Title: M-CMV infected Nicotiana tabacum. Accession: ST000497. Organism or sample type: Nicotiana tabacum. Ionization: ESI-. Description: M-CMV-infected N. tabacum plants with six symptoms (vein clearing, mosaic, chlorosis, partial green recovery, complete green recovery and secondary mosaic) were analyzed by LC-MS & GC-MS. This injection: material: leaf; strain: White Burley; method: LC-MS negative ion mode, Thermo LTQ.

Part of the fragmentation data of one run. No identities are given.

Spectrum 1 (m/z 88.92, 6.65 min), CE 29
s, above 30% of base peak: [88.75]
w, below 10%: [87.70]

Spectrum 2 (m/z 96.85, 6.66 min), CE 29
s, above 30% of base peak: [96.67]
w, below 10%: [52.68]

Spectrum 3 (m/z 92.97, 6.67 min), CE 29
s, above 30% of base peak: [92.74]
w, below 10%: [60.86]

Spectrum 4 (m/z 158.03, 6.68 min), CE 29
s, above 30% of base peak: [158.08]
w, below 10%: [112.89; 128.85; 138.94]

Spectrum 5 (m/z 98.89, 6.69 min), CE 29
s, above 30% of base peak: [98.79]
w, below 10%: [54.70]

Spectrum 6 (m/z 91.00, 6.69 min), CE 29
s, above 30% of base peak: [90.83]
w, below 10%: [58.94]

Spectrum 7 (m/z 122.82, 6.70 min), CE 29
s, above 30% of base peak: [122.88]
m, 10-30%: [77.75]
w, below 10%: [58.71; 59.69; 78.88; 90.90; 92.91; 93.95; 100.98; 103.97; 104.87]

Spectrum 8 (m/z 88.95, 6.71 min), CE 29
s, above 30% of base peak: [88.71]
w, below 10%: [70.91]

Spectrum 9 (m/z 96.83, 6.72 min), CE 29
s, above 30% of base peak: [96.66]
w, below 10%: [52.64]

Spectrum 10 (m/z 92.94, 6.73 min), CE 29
s, above 30% of base peak: [92.78]
w, below 10%: [59.98; 60.83; 61.98]

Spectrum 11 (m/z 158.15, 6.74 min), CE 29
s, above 30% of base peak: [158.04]
w, below 10%: [112.91; 114.90; 128.97; 138.92]

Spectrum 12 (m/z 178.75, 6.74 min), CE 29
s, above 30% of base peak: [134.50; 160.85]
m, 10-30%: [142.93]
w, below 10%: [88.90; 116.83; 118.86; 148.84; 150.04; 158.92]

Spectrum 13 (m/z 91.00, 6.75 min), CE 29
s, above 30% of base peak: [90.66]
w, below 10%: [59.91]

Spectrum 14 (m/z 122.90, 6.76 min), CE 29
s, above 30% of base peak: [122.86]
w, below 10%: [58.78; 59.69; 77.73; 88.04; 94.14; 102.97; 103.99; 104.92; 105.84]

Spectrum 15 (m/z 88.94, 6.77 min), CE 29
s, above 30% of base peak: [88.74]
m, 10-30%: [87.96]

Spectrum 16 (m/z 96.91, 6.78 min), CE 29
s, above 30% of base peak: [96.66]
w, below 10%: [52.74]

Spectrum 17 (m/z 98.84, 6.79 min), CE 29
s, above 30% of base peak: [98.77]
w, below 10%: [54.75]

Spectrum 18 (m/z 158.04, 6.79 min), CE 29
s, above 30% of base peak: [158.09]
w, below 10%: [96.85; 110.86; 112.83; 138.97]

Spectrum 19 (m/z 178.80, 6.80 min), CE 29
s, above 30% of base peak: [134.77]
m, 10-30%: [161.07]
w, below 10%: [88.80; 112.76; 116.86; 118.85; 140.80; 143.02; 150.00; 159.09; 160.46; 179.07]

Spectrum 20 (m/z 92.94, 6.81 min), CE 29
s, above 30% of base peak: [92.80]
w, below 10%: [58.93; 60.88; 73.87; 91.13]

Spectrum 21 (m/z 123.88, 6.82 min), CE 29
s, above 30% of base peak: [61.68; 79.56; 123.90]
m, 10-30%: [104.78]
w, below 10%: [59.79; 92.18; 103.87; 105.77]

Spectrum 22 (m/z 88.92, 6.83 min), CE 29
s, above 30% of base peak: [88.70]
w, below 10%: [58.96]

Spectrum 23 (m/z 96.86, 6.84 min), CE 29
s, above 30% of base peak: [96.66]
w, below 10%: [52.75]

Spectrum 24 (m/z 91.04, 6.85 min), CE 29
s, above 30% of base peak: [90.82]
w, below 10%: [61.96; 70.78; 71.99]

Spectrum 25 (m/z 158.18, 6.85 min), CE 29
s, above 30% of base peak: [157.99]
w, below 10%: [96.88; 112.96; 138.95]

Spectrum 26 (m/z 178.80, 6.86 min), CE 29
s, above 30% of base peak: [134.71]
m, 10-30%: [160.92]
w, below 10%: [86.86; 88.79; 118.68; 142.98; 159.01]

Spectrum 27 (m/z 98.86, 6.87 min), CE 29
s, above 30% of base peak: [98.68]
w, below 10%: [54.73]

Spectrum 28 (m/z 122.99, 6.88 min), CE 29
s, above 30% of base peak: [122.79]
m, 10-30%: [104.81]
w, below 10%: [58.93; 59.77; 60.93; 61.87; 77.88; 79.44; 90.98; 93.96; 95.05; 102.83; 103.81; 105.82]

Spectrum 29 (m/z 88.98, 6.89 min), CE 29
s, above 30% of base peak: [88.70]
w, below 10%: [74.90; 75.92]

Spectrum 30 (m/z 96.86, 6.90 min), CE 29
s, above 30% of base peak: [96.65]
w, below 10%: [52.77]

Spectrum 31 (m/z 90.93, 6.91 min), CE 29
s, above 30% of base peak: [90.87]
w, below 10%: [70.88]

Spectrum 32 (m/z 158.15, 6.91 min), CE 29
s, above 30% of base peak: [158.15]
w, below 10%: [96.91; 112.95; 139.06; 139.92; 140.84]

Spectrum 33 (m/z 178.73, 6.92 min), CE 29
s, above 30% of base peak: [134.73]
m, 10-30%: [160.85]
w, below 10%: [88.83; 118.71; 142.89; 179.00]

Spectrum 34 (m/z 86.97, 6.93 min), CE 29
s, above 30% of base peak: [86.69]
m, 10-30%: [85.97]

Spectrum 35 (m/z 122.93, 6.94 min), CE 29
s, above 30% of base peak: [122.90]
m, 10-30%: [59.81; 104.87]
w, below 10%: [58.94; 77.70; 103.75]

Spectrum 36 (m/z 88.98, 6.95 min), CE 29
s, above 30% of base peak: [88.73]
w, below 10%: [87.83]

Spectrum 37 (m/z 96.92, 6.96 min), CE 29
s, above 30% of base peak: [96.72]
w, below 10%: [52.73]

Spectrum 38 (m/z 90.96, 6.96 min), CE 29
s, above 30% of base peak: [90.86]
m, 10-30%: [89.95]

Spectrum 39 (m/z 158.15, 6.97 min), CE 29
s, above 30% of base peak: [158.04]
w, below 10%: [110.96; 112.77; 113.90; 139.04; 141.03]

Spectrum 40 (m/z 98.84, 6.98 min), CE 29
s, above 30% of base peak: [98.82]
w, below 10%: [54.73]
